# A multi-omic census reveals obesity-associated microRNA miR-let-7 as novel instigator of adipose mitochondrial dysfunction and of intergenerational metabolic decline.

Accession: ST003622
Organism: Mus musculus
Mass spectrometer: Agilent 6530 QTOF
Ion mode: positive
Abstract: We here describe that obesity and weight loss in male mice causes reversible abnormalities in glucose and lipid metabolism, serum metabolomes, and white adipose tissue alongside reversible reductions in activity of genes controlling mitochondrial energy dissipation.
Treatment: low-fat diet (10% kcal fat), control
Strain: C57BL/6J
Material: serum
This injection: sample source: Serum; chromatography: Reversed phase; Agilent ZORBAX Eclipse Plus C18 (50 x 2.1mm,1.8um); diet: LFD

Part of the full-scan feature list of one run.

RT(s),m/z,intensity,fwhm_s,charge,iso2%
367,243.100,8.6e2,2,-,-
367,137.097,1.6e3,2,-,-
367,708.334,1.1e3,2,-,-
367,335.217,7.3e2,5,-,-
368,409.232,7.7e2,5,-,-
368,426.321,4.0e3,2,-,-
368,195.174,2.7e3,2,-,-
368,140.068,2.1e3,11,-,-
368,209.153,7.7e2,2,-,-
368,391.281,7.2e2,3,-,-
368,195.173,3.1e3,2,-,-
368,102.126,1.9e3,3,-,-
368,355.265,1.7e3,2,-,-
368,177.163,1.6e3,2,-,-
368,239.163,7.6e2,2,-,-
369,233.153,2.3e3,2,-,-
369,356.262,7.6e2,3,-,-
369,366.238,7.1e2,2,-,-
370,281.174,8.5e2,2,-,-
370,342.373,3.0e3,2,1,-
370,114.066,1.7e3,20,-,-
370,247.136,1.3e3,3,-,-
370,100.155,9.4e2,8,-,-
371,457.271,1.0e3,6,-,-
371,121.169,9.7e2,5,-,-
371,219.138,7.9e2,1,-,-
371,125.984,8.1e2,7,-,-
371,136.048,8.0e2,3,-,-
372,255.160,3.7e3,2,1,-
372,272.188,1.7e3,1,-,-
372,409.225,1.2e3,2,-,-
372,167.106,8.3e2,4,-,-
372,209.081,8.2e2,2,-,-
373,409.231,1.2e3,7,-,-
374,276.161,1.5e3,5,-,-
374,121.140,1.7e3,7,-,-
374,495.203,9.7e2,7,-,-
374,425.211,7.5e2,4,-,-
374,342.372,4.1e3,2,1,-
375,487.173,8.9e2,6,-,-
376,188.071,2.6e3,1,-,-
376,261.150,3.2e3,3,-,-
376,479.225,2.0e3,7,-,-
376,121.172,1.0e3,6,-,-
376,237.186,8.2e2,2,-,-
376,474.297,7.3e2,4,-,-
377,136.050,7.8e2,3,-,-
377,219.135,1.5e3,2,-,-
377,197.153,1.2e3,2,-,-
377,392.225,1.0e3,2,-,-
377,145.985,8.3e2,11,-,-
377,558.421,8.3e2,4,-,-
378,106.086,7.6e2,25,-,-
378,177.163,7.2e2,3,-,-
378,353.222,7.0e2,3,-,-
378,195.173,1.7e3,2,-,-
378,330.338,1.1e3,2,-,-
378,524.370,1.0e3,21,-,-
378,558.414,8.9e2,5,1,-
378,425.223,7.2e2,3,-,-
378,182.983,8.6e2,3,-,-
378,421.323,7.4e2,5,-,-
379,223.988,1.1e3,15,-,-
379,923.014,2.4e3,13,-,-
379,294.172,1.0e3,3,-,-
379,348.207,7.6e2,2,-,-
379,156.043,7.1e2,9,-,-
379,393.308,3.8e3,2,-,-
379,279.158,2.0e3,4,-,-
379,409.279,1.8e3,1,1,-
380,241.180,2.9e3,2,1,-
380,217.108,8.8e2,3,-,-
380,323.183,7.4e2,2,-,-
380,59.058,7.2e2,3,-,-
380,114.067,2.0e3,36,-,-
380,266.233,1.7e3,3,-,-
380,304.178,1.1e3,3,-,-
380,100.156,1.0e3,2,-,-
381,309.134,2.2e3,3,-,-
381,342.371,2.4e3,4,-,-
381,158.964,7.6e2,4,-,-
381,136.049,7.0e2,4,-,-
381,122.054,3.3e3,100,-,-
381,342.375,2.9e3,2,1,-
381,340.354,1.1e3,3,-,-
382,121.140,2.0e3,19,-,-
382,172.169,1.4e3,2,-,-
382,943.991,1.2e3,34,-,-
382,205.141,8.3e2,5,-,-
383,345.228,1.7e3,1,-,-
383,251.129,1.3e3,2,-,-
383,859.608,7.2e2,5,-,-
383,367.211,2.2e3,2,-,-
383,191.071,1.2e3,1,-,-
383,746.536,8.1e2,3,-,-
383,442.302,1.6e3,11,-,-
383,431.205,1.2e3,2,-,-
383,418.280,9.1e2,3,-,-
384,90.508,1.0e3,2,-,-
384,493.243,8.6e2,4,-,-
384,439.209,2.2e3,4,1,-
384,402.358,2.0e3,2,1,-
384,702.498,9.5e2,3,-,-
384,351.214,8.1e2,4,-,-
384,658.473,1.1e3,3,-,-
384,503.148,9.4e2,2,-,-
384,482.212,7.0e2,3,-,-
385,222.184,1.6e3,2,-,-
385,457.270,1.5e3,10,-,-
385,487.167,1.5e3,5,-,-
385,269.179,1.3e3,4,-,-
385,327.007,8.1e2,1,-,-
385,104.105,7.4e2,2,-,-
385,614.447,8.7e2,2,-,-
385,307.088,7.3e2,2,-,-
386,332.331,4.2e3,2,1,-
386,245.078,2.2e3,2,-,-
386,570.417,7.4e2,3,-,-
386,473.130,3.1e3,3,1,-
386,452.204,1.3e3,2,1,-
386,137.132,1.3e3,3,-,-
386,526.393,7.7e2,4,-,-
386,458.279,7.0e2,4,-,-
386,130.158,1.4e3,3,-,-
387,306.191,9.1e2,2,-,-
387,421.317,8.9e2,9,-,-
387,438.342,1.1e3,4,-,-
387,493.245,9.6e2,2,-,-
387,147.077,7.2e2,8,-,-
387,482.366,1.0e3,4,-,-
388,387.196,3.3e3,2,-,-
388,221.151,2.3e3,2,-,-
388,468.313,1.0e3,3,-,-
388,243.140,9.6e2,5,-,-
388,387.192,3.2e3,3,-,-
388,279.098,9.7e2,2,-,-
388,217.123,3.8e3,2,1,-
388,90.507,8.8e2,3,-,-
389,255.197,7.3e2,2,-,-
389,335.217,1.0e3,12,-,-
389,433.334,8.9e2,4,-,-
390,382.273,1.1e3,3,-,-
390,136.051,7.9e2,5,-,-
390,121.170,9.7e2,2,-,-
391,297.244,1.2e3,4,-,-
391,223.990,7.9e2,3,-,-
392,443.300,7.7e2,6,-,-
392,337.233,9.2e2,3,-,-
393,257.307,7.2e2,3,-,-
393,507.258,1.3e3,6,-,-
393,178.123,8.5e2,2,-,-
393,184.985,7.7e2,13,-,-
393,360.341,2.7e3,5,1,35
393,508.264,1.1e3,4,-,-
393,523.239,9.8e2,3,-,-
393,305.173,3.3e3,3,-,-
394,283.192,1.7e3,3,-,-
394,559.230,1.0e3,3,-,-
394,145.112,9.9e2,4,-,-
394,297.241,9.0e2,4,-,-
394,524.365,7.3e2,3,-,-
394,471.177,1.6e3,2,-,-
394,223.987,7.0e2,3,-,-
394,309.137,1.1e3,3,-,-
394,121.170,9.5e2,5,-,-
394,351.208,8.8e2,8,-,-
394,147.080,7.0e2,4,-,-
395,943.985,9.6e2,4,-,-
395,331.225,9.1e2,4,-,-
395,304.178,7.6e2,8,-,-
395,172.098,7.0e2,13,-,-
396,430.389,3.8e3,2,1,-
396,275.165,1.1e3,5,-,-
396,136.050,7.3e2,16,-,-
396,433.330,2.3e3,4,-,-
396,495.326,7.7e2,2,-,-
397,516.303,1.1e3,3,-,-
397,443.308,8.2e2,3,-,-
397,293.173,1.1e3,3,-,-
397,132.102,7.0e2,3,-,-
398,209.190,3.9e3,4,-,-
398,688.401,9.2e2,3,-,-
398,153.128,8.4e2,2,-,-
398,806.465,7.8e2,4,-,-
398,329.230,1.2e3,4,-,-
398,122.091,1.1e3,8,-,-
398,226.950,7.7e2,5,-,-
398,312.361,1.1e3,3,-,-
399,145.078,1.6e3,7,-,-
399,100.157,1.3e3,17,-,-
399,393.236,8.1e2,2,-,-
399,324.275,7.2e2,3,-,-
399,434.329,9.6e2,10,-,-
400,145.111,9.6e2,6,-,-
400,219.135,8.5e2,2,-,-
400,319.219,7.2e2,6,-,-
400,147.981,8.9e2,3,-,-
400,443.305,8.0e2,1,-,-
400,335.211,7.7e2,3,-,-
401,60.045,3.6e3,47,-,-
401,468.419,1.5e3,3,-,-
401,542.328,7.4e2,3,-,-
402,520.338,2.7e3,2,1,-
402,135.116,9.4e2,4,-,-
402,351.214,8.6e2,11,-,-
402,100.184,7.8e2,17,-,-
402,124.085,7.0e2,2,-,-
402,297.239,1.5e3,4,-,-
402,333.277,1.4e3,3,-,-
402,568.338,1.1e3,2,-,-
402,244.226,8.3e2,1,-,-
403,191.179,3.6e3,2,1,-
403,353.214,2.9e3,5,-,-
403,228.266,2.0e3,5,-,-
403,297.243,1.4e3,5,-,-
403,122.093,1.4e3,13,-,-
403,257.303,7.8e2,11,-,-
403,275.166,1.4e3,3,-,-
403,253.218,7.1e2,3,-,-
403,145.080,1.8e3,3,-,-
403,486.425,7.9e2,6,-,-
403,158.963,7.5e2,13,-,-
404,421.322,2.8e3,13,-,-
404,458.274,8.3e2,19,-,-
404,381.260,2.1e3,5,-,-
404,170.096,2.0e3,2,-,-
404,376.307,1.8e3,2,-,-
404,352.338,1.4e3,9,-,-
404,121.170,9.1e2,6,-,-
404,151.096,7.7e2,2,-,-
404,395.252,1.3e3,4,-,-
404,443.310,1.0e3,2,-,-
405,1034.747,1.4e3,3,1,-
405,393.248,1.4e3,6,-,-
405,399.361,1.6e3,2,-,-
405,566.322,1.1e3,3,-,-
405,388.392,7.5e2,3,-,-
406,544.341,3.2e3,2,1,-
406,340.359,1.4e3,23,-,-
406,746.447,7.2e2,4,1,-
406,323.166,2.2e3,4,-,-
406,455.312,7.5e2,3,1,-
406,308.191,2.3e3,5,-,-
406,285.207,2.1e3,5,-,-
406,145.078,1.7e3,5,-,-
406,335.222,7.9e2,3,-,-
406,281.246,7.3e2,7,-,-
407,226.951,1.0e3,5,-,-
407,443.300,9.6e2,2,-,-
407,358.265,1.0e3,3,-,-
407,100.156,1.5e3,8,-,-
407,395.256,1.2e3,8,-,-
408,363.217,2.3e3,3,1,-
408,341.236,1.2e3,2,-,-
408,321.238,8.3e2,6,-,-
408,382.440,2.0e3,2,1,-
408,386.394,7.8e2,2,-,-
408,341.390,7.7e2,2,-,-
408,309.132,7.1e2,3,-,-
409,209.153,2.8e3,1,1,-
409,217.106,1.3e3,15,-,-
410,443.306,1.0e3,5,-,-
410,136.054,7.2e2,2,-,-
410,328.214,2.1e3,3,-,-
410,295.154,1.6e3,2,-,-
410,145.111,1.1e3,5,-,-
410,355.262,7.8e2,7,-,-
410,274.183,7.2e2,3,-,-
410,173.080,7.9e2,10,-,-
411,122.095,1.2e3,7,-,-
411,422.328,1.1e3,9,-,-
411,274.178,1.0e3,4,-,-
411,455.306,9.0e2,7,-,-
411,894.485,7.6e2,13,-,-
411,136.050,7.3e2,8,-,-
411,223.986,7.3e2,2,-,-
411,182.190,7.2e2,4,-,-
411,447.344,8.6e2,13,-,-
412,486.199,8.4e2,7,-,-
412,543.225,7.2e2,3,-,-
412,353.339,7.2e2,9,-,-
412,458.284,8.8e2,2,-,-
413,145.077,1.9e3,6,-,-
413,458.274,1.1e3,7,-,-
413,209.156,7.3e2,2,-,-
413,340.362,1.2e3,2,-,-
413,64.081,9.3e2,14,-,-
413,226.954,1.3e3,7,-,-
413,317.211,1.0e3,3,-,-
414,352.339,1.7e3,13,-,-
414,145.113,1.0e3,5,-,-
414,261.131,8.0e2,15,-,-
414,804.483,1.4e3,3,-,-
414,922.548,1.1e3,5,-,-
414,319.226,1.2e3,12,-,-
414,124.087,1.1e3,9,-,-
414,455.314,8.9e2,2,-,-
414,186.983,7.7e2,3,-,-
415,354.285,2.4e3,2,-,-
415,860.608,1.5e3,19,-,-
415,297.245,8.2e2,13,-,-
415,405.295,7.3e2,7,-,-
415,227.126,1.9e3,23,-,-
415,197.152,1.1e3,2,-,-
415,195.124,9.8e2,7,-,-
415,371.250,8.1e2,4,-,-
416,327.077,3.1e3,2,1,-
416,943.992,1.7e3,15,-,-
416,217.104,1.5e3,6,-,-
416,371.257,1.0e3,3,-,-
416,178.124,9.5e2,10,-,-
416,997.694,9.2e2,12,-,-
416,158.966,7.3e2,11,-,-
417,217.106,1.2e3,3,-,-
417,100.186,7.8e2,3,-,-
417,257.303,7.3e2,2,-,-
417,393.248,1.7e3,6,-,-
417,135.002,7.1e2,13,-,-
417,90.507,9.8e2,7,-,-
417,426.329,9.3e2,2,-,-
417,899.442,8.5e2,19,-,-
418,121.140,2.0e3,56,-,-
418,496.341,2.6e3,4,1,-
418,455.304,1.2e3,5,1,-
418,454.294,8.1e2,3,-,-
418,275.165,2.4e3,15,-,-
418,100.182,9.0e2,6,-,-
418,455.312,8.7e2,5,-,-
418,341.278,7.4e2,3,-,-
419,121.171,1.1e3,6,-,-
419,158.155,8.1e2,3,-,-
419,452.520,2.7e3,2,1,-
419,518.324,1.3e3,3,-,-
419,122.092,1.3e3,18,-,-
419,342.374,1.3e3,9,-,-
419,186.980,7.4e2,5,-,-
419,143.033,2.7e3,24,-,-
419,416.299,7.8e2,5,-,-
420,387.216,2.8e3,2,-,-
420,59.061,2.1e3,3,-,-
420,57.070,8.6e2,16,-,-
420,325.225,3.7e3,3,-,-
420,366.242,2.8e3,2,-,-
420,493.148,2.5e3,2,-,-
420,367.238,1.5e3,2,-,-
420,233.090,9.0e2,2,-,-
420,340.265,7.9e2,3,-,-
420,270.178,7.6e2,2,-,-
420,305.131,1.9e3,2,-,-
420,100.989,1.3e3,1,-,-
421,707.464,9.9e2,4,-,-
421,342.368,9.5e2,5,-,-
422,221.153,1.6e3,3,-,-
422,238.180,9.5e2,5,-,-
422,145.078,1.7e3,4,-,-
422,122.094,1.4e3,3,-,-
422,147.079,8.9e2,2,-,-
422,273.165,7.8e2,2,-,-
422,980.599,7.0e2,5,-,-
423,899.440,9.3e2,11,-,-
423,331.214,7.3e2,4,-,-
423,862.526,1.1e3,4,1,-
423,980.585,8.8e2,5,-,-
423,455.305,7.9e2,3,-,-
424,480.235,1.6e3,21,-,-
424,195.121,8.3e2,10,-,-
424,319.224,9.4e2,5,-,-
424,663.450,7.9e2,13,-,-
425,226.952,2.2e3,21,-,-
425,158.154,7.8e2,13,-,-
425,257.306,7.5e2,9,-,-
426,396.330,1.1e3,5,-,-
426,329.208,8.3e2,3,-,-
426,313.236,4.0e3,5,-,-
426,308.280,2.8e3,5,1,-
426,184.986,1.6e3,21,-,-
426,121.171,7.9e2,7,-,-
426,336.224,7.3e2,4,-,-
426,352.320,2.4e3,4,-,-
426,314.249,9.3e2,2,-,-
427,357.263,2.6e3,6,1,-
427,291.254,1.9e3,6,-,-
427,391.286,8.0e2,4,-,-
427,329.204,7.7e2,12,-,-
427,1013.664,7.2e2,13,1,-
427,401.287,7.0e2,5,-,-
427,434.334,1.8e3,11,-,-
427,860.609,1.7e3,14,1,-
427,443.304,1.3e3,15,-,-
427,276.169,9.5e2,7,-,-
428,406.205,1.4e3,31,-,-
428,293.175,2.8e3,17,-,-
428,145.079,1.8e3,6,-,-
428,392.170,1.1e3,6,-,-
428,405.299,8.2e2,6,-,-
428,105.112,9.4e2,2,-,-
429,392.175,9.2e2,2,-,-
429,997.695,9.0e2,10,-,-
429,238.180,8.5e2,13,-,-
429,586.308,8.4e2,7,-,-
